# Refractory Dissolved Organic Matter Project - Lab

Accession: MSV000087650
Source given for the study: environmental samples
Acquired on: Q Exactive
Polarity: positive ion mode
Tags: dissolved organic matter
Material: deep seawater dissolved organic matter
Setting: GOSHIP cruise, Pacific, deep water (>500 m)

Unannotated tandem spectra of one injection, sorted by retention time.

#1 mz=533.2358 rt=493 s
m/z,intensity
533.2398,1.00
461.1767,0.29
241.1041,0.10
293.1397,0.07
295.1513,0.06
501.2029,0.06
127.0201,0.03
224.9241,0.03
103.8891,0.03
75.9593,0.03
91.0656,0.03
60.0592,0.03
102.9691,0.03

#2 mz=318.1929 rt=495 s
m/z,intensity
113.0596,1.00
174.8044,0.39
274.0645,0.37
275.7458,0.37
184.0975,0.36
311.8455,0.36
165.8351,0.36
82.0742,0.35
118.0523,0.35
143.8390,0.35
75.0486,0.35
65.9883,0.30
60.9779,0.29

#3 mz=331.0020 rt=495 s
m/z,intensity
98.9837,1.00
176.9885,0.19
116.9943,0.10
174.9916,0.08
100.9882,0.03
285.1858,0.03
313.1819,0.03
140.0103,0.02
154.1224,0.02

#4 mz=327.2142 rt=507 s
m/z,intensity
327.2147,1.00
98.9836,0.05
281.1540,0.01
253.1403,0.01
267.1760,0.01
257.1594,0.01
309.1466,0.01
299.1621,0.01
285.1507,0.01
96.9500,0.01
174.9916,0.01
145.1019,0.01
95.0151,0.01
163.8639,0.01
212.8616,0.01
116.9928,0.01
59.8964,0.01
89.0596,0.01
91.0012,0.01
54.0786,0.01

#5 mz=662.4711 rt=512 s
m/z,intensity
662.4688,1.00
419.2870,0.23
475.3496,0.19
249.1944,0.02
501.1650,0.02
360.0987,0.02
95.9708,0.01
412.3121,0.01
408.8423,0.01
467.0303,0.01
123.9596,0.01
340.2336,0.01
519.3705,0.01
147.1077,0.01
114.0085,0.01
618.5148,0.01
108.0381,0.01
65.9295,0.01
88.8743,0.01
126.9117,0.01
149.1895,0.01
69.0935,0.01
80.9629,0.01

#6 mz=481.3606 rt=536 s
m/z,intensity
481.3590,1.00
210.1847,0.52
227.2112,0.15
238.2176,0.07
321.1316,0.05
314.7937,0.04
103.9652,0.04
183.9266,0.04
303.1773,0.03
77.0429,0.03
254.8936,0.03
472.7407,0.03
213.0339,0.03
170.2192,0.03
146.9802,0.03
253.7445,0.03

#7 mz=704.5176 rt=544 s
m/z,intensity
704.5158,1.00
461.3339,0.35
475.3488,0.16
141.1159,0.03
130.1045,0.02
666.8210,0.02
119.1038,0.02
626.6420,0.02
456.2833,0.02
233.2261,0.02
268.7134,0.02
273.7671,0.02
68.8951,0.02
427.4920,0.02

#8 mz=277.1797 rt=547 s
m/z,intensity
277.1809,1.00
235.1679,0.21
165.0529,0.20
231.0995,0.16
217.1200,0.14
221.1144,0.12
259.1674,0.12
231.1358,0.11
149.0218,0.11
156.0180,0.10
135.1167,0.10
73.0281,0.09
178.8692,0.09
203.1421,0.09
124.9553,0.09
196.9303,0.09
149.9956,0.09
133.9686,0.08
71.0881,0.08
274.0783,0.08
59.9321,0.08
61.0563,0.08
81.0220,0.07

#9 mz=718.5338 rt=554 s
m/z,intensity
718.5321,1.00
475.3491,0.50
476.3521,0.09
249.1930,0.03
266.1704,0.02
489.3732,0.01

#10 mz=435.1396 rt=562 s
m/z,intensity
407.1179,1.00
412.1234,0.57
430.1348,0.42
321.1431,0.27
389.1065,0.18
369.0810,0.11
394.1161,0.09
306.1593,0.06
146.9815,0.06
351.0723,0.05
435.1372,0.05
305.1575,0.05
379.2486,0.04
346.0287,0.03
124.1119,0.03
245.1910,0.03
213.7790,0.03
341.1242,0.03
347.9106,0.03
165.1311,0.03
149.9958,0.03
79.9433,0.03
178.9843,0.02
109.0331,0.02
104.8678,0.02
117.1234,0.02
75.8800,0.02
60.9028,0.02

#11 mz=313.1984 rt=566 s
m/z,intensity
313.2002,1.00
145.1010,0.03
267.1376,0.02
257.1151,0.01
127.9587,0.01
295.1696,0.01
253.0843,0.01
120.1456,0.01
76.0057,0.01
239.1095,0.01
132.9801,0.01
248.2062,0.01
108.9945,0.01
89.0358,0.01
64.0033,0.01
64.0331,0.01

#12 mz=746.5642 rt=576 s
m/z,intensity
746.5612,1.00
503.3821,0.31
475.3520,0.22
186.0595,0.07
287.9677,0.07
523.8466,0.07
156.1223,0.06
452.4525,0.06
181.2355,0.06
111.8412,0.06
623.3605,0.06
56.0067,0.06
169.8531,0.06
76.0448,0.05
197.9093,0.05

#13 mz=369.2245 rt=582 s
m/z,intensity
369.2240,1.00
324.3252,0.02
170.1165,0.01

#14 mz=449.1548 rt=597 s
m/z,intensity
426.1384,1.00
444.1491,0.88
421.1331,0.85
449.1529,0.20
403.1227,0.18
408.1263,0.12
383.0960,0.08
133.0644,0.03
365.0872,0.03
381.0820,0.02

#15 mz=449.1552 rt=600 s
m/z,intensity
421.1334,1.00
426.1383,0.63
444.1490,0.56
403.1223,0.18
133.0644,0.14
383.0965,0.12
449.1539,0.11
408.1270,0.09
221.1177,0.04
222.1217,0.04
365.0887,0.03
381.0856,0.03
401.1111,0.02
385.1204,0.02

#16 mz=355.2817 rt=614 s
m/z,intensity
355.2804,1.00
355.2455,0.17

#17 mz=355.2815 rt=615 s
m/z,intensity
355.2804,1.00
355.2452,0.12

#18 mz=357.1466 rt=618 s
m/z,intensity
357.1460,1.00
356.2843,0.55
357.2867,0.36
356.2493,0.02

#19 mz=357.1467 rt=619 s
m/z,intensity
357.1461,1.00
91.0568,0.02
287.0079,0.01
270.9745,0.01
305.0185,0.01
93.0537,0.01

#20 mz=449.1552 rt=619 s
m/z,intensity
421.1330,1.00
403.1221,0.29
383.0964,0.15
426.1380,0.15
444.1498,0.13
367.0987,0.04
385.1118,0.04
408.1274,0.03
401.1080,0.03
406.1125,0.03

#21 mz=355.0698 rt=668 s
m/z,intensity
91.0569,1.00
355.0717,0.73
285.0089,0.62
303.0198,0.46
268.9774,0.31
286.9886,0.25
114.0727,0.15
73.0466,0.07
109.0671,0.05
304.9999,0.04
93.0361,0.03
312.1753,0.03
255.3201,0.02
266.9961,0.02
221.0538,0.02
276.7790,0.02
156.9120,0.02
148.9511,0.02

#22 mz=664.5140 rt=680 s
m/z,intensity
664.5176,1.00
496.2674,0.58
495.2640,0.27
552.3284,0.27
465.3256,0.16
440.2058,0.13
431.3600,0.13
227.1987,0.06
439.2033,0.05
391.3011,0.05
551.3300,0.05
528.4218,0.05
61.9547,0.05
62.9426,0.05
518.4540,0.05
75.1060,0.05
79.9361,0.04
383.9279,0.04
94.0957,0.04
115.0691,0.04
65.0531,0.04
55.9552,0.04
64.0581,0.04

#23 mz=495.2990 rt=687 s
m/z,intensity
495.3031,1.00
439.2040,0.12
383.1388,0.11
210.1844,0.05
327.0787,0.04
229.0086,0.02
123.0362,0.02
60.8935,0.02
150.8047,0.02
298.0410,0.02
228.1678,0.02
66.9543,0.02
433.7279,0.02
317.1375,0.02
476.3833,0.02
160.8091,0.02

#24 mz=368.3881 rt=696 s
m/z,intensity
368.3896,1.00
88.0754,0.01
101.0508,0.01

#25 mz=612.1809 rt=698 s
m/z,intensity
357.0673,1.00
239.0945,0.63
355.0692,0.61
91.0570,0.59
299.0611,0.48
356.0700,0.39
301.0588,0.39
167.0551,0.37
241.0915,0.29
285.0089,0.25
420.9921,0.25
240.0952,0.22
300.0620,0.21
375.0781,0.18
303.0195,0.18
287.0107,0.17
114.0730,0.16
305.0193,0.13
373.0793,0.13
221.0836,0.12
286.0092,0.12
268.9774,0.11
346.9737,0.11
149.0448,0.10
270.9750,0.10
169.0515,0.08
374.0799,0.08
417.0349,0.08

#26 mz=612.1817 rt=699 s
m/z,intensity
357.0671,1.00
355.0691,0.62
239.0943,0.55
91.0569,0.44
299.0609,0.40
356.0696,0.40
301.0587,0.35
167.0550,0.31
241.0913,0.27
375.0772,0.21
285.0085,0.20
420.9920,0.20
240.0950,0.18
300.0613,0.18
287.0099,0.15
303.0193,0.14
114.0729,0.13
373.0786,0.12
305.0186,0.11
221.0834,0.10
149.0444,0.09
268.9772,0.09
417.0333,0.08
286.0090,0.08
346.9734,0.07
374.0805,0.07
270.9743,0.07
419.9938,0.06

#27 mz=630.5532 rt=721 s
m/z,intensity
630.5523,1.00
431.3596,0.47
432.3625,0.07

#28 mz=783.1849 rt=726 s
m/z,intensity
783.1837,1.00
497.6518,0.01
544.8025,0.01
589.0380,0.01
555.4904,0.01
93.0200,0.01
401.7131,0.01
396.3746,0.01
121.0879,0.01
180.1256,0.01
81.0790,0.01
256.7909,0.01
617.5563,0.01
223.2250,0.01
120.0716,0.01
431.7658,0.01
248.1865,0.01
625.4659,0.01

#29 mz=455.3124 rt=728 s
m/z,intensity
455.3182,1.00
315.1558,0.21
329.1743,0.09
171.0046,0.05
141.1276,0.04
387.1827,0.03
329.1364,0.03
189.0160,0.02
357.1681,0.02
85.9112,0.01
371.1870,0.01
337.1431,0.01
196.9110,0.01
305.2602,0.01
197.8386,0.01
119.9178,0.01
152.8528,0.01
118.8415,0.01
67.0719,0.01
66.0044,0.01
72.0670,0.01
54.0323,0.01
50.0686,0.01

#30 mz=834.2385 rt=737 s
m/z,intensity
299.0607,1.00
239.0942,0.85
167.0549,0.65
355.0689,0.64
357.0667,0.56
359.0277,0.49
301.0581,0.47
300.0622,0.35
225.0428,0.32
356.0692,0.32
91.0569,0.27
240.0959,0.24
241.0912,0.23
361.0259,0.23
360.0266,0.22
285.0077,0.20
149.0446,0.17
373.0797,0.16
221.0844,0.15
303.0187,0.13
346.9720,0.12
268.9785,0.12
344.9740,0.11
375.0750,0.11
168.0558,0.10
227.0211,0.09
417.0333,0.08
287.0083,0.08

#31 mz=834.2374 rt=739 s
m/z,intensity
299.0608,1.00
239.0943,0.83
355.0687,0.75
167.0548,0.66
357.0664,0.57
359.0280,0.44
356.0695,0.40
301.0577,0.34
91.0569,0.34
300.0609,0.33
361.0251,0.33
225.0423,0.27
360.0272,0.23
240.0948,0.22
241.0906,0.20
285.0070,0.18
149.0443,0.18
344.9757,0.14
373.0799,0.14
221.0833,0.13
303.0194,0.13
415.0328,0.11
375.0751,0.10
345.9774,0.10
417.0334,0.09
346.9745,0.09
420.9923,0.09
114.0719,0.08

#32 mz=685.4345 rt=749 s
m/z,intensity
685.4337,1.00
670.4072,0.01

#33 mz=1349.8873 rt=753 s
m/z,intensity
686.4361,1.00
687.4381,0.49
685.4316,0.46
1146.0682,0.09
158.8266,0.08
186.2089,0.07
979.4351,0.07
143.1808,0.07
1207.6503,0.07
476.7715,0.07
538.1204,0.07
64.9247,0.07
635.4614,0.07
761.8774,0.07
114.0694,0.07
103.0547,0.07
350.7141,0.07
81.9106,0.06
408.3441,0.06
396.6930,0.06
429.2746,0.06
59.0728,0.05

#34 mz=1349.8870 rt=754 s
m/z,intensity
686.4372,1.00
685.4376,0.69
687.4418,0.47
190.9676,0.07
1326.9276,0.07
1138.9403,0.07
973.1795,0.06
706.4062,0.06
539.7565,0.06
119.0567,0.06
202.2046,0.06
100.9988,0.06
232.8215,0.06
1286.3463,0.06
715.1088,0.06
1099.4072,0.06
918.4919,0.06
278.8701,0.06
610.5964,0.06
787.2877,0.06
368.2100,0.06
550.9418,0.06
361.4125,0.06
278.2855,0.06
98.0031,0.05
88.0738,0.05

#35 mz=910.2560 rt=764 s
m/z,intensity
361.0253,1.00
239.0943,0.78
167.0550,0.65
299.0610,0.62
357.0670,0.60
359.0274,0.60
360.0276,0.51
301.0586,0.50
241.0915,0.48
300.0617,0.39
91.0568,0.38
355.0692,0.38
225.0420,0.37
240.0951,0.36
362.0263,0.32
356.0705,0.30
363.0234,0.20
169.0515,0.18
149.0445,0.18
358.0692,0.17
226.0434,0.17
227.0382,0.15
168.0539,0.15
302.0589,0.15
285.0071,0.14
221.0859,0.12
420.9963,0.11
375.0827,0.11

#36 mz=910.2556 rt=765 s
m/z,intensity
239.0942,1.00
361.0255,1.00
359.0274,0.71
167.0550,0.68
299.0607,0.62
360.0272,0.62
357.0672,0.59
301.0583,0.58
355.0688,0.49
241.0915,0.45
91.0568,0.43
225.0424,0.42
300.0615,0.38
240.0949,0.38
356.0694,0.35
362.0263,0.30
363.0234,0.27
358.0663,0.21
169.0508,0.21
302.0582,0.20
227.0374,0.19
285.0082,0.19
226.0439,0.18
168.0552,0.17
149.0444,0.15
221.0834,0.14
114.0721,0.12
420.9919,0.12

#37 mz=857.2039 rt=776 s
m/z,intensity
857.2025,1.00
559.4702,0.02
573.4863,0.02
560.4742,0.02
602.5211,0.02
601.5195,0.01
404.0922,0.01
689.9216,0.01
174.0765,0.01
300.8388,0.01
149.9896,0.01
287.6928,0.01
592.3306,0.01
382.7280,0.01
308.9971,0.01
66.0243,0.01
59.9774,0.01
55.0755,0.01

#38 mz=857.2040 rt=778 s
m/z,intensity
857.2026,1.00
559.4679,0.03
560.4796,0.02
214.9133,0.02
478.5125,0.02
195.0262,0.02
184.8589,0.02
258.2236,0.02
255.2756,0.02
263.8938,0.02
57.9265,0.02
504.4054,0.02
357.7132,0.02
231.1747,0.02
169.1136,0.02
64.9585,0.02
50.0353,0.02

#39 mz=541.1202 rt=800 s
m/z,intensity
541.1195,1.00
256.2635,0.07
311.2950,0.06
337.1383,0.03
152.8496,0.02
285.2907,0.02
197.8428,0.02
434.2256,0.02
284.2904,0.02
362.1866,0.02
59.9660,0.02
316.7428,0.02
94.0906,0.02
101.0250,0.02
110.8583,0.02
91.9904,0.02
55.0057,0.01

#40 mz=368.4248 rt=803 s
m/z,intensity
368.4241,1.00
368.2479,0.13
368.3336,0.11

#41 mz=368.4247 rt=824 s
m/z,intensity
368.4244,1.00
368.2483,0.12
368.3336,0.11

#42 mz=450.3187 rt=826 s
m/z,intensity
360.3228,1.00
450.3182,0.98
358.3074,0.20
404.3120,0.07
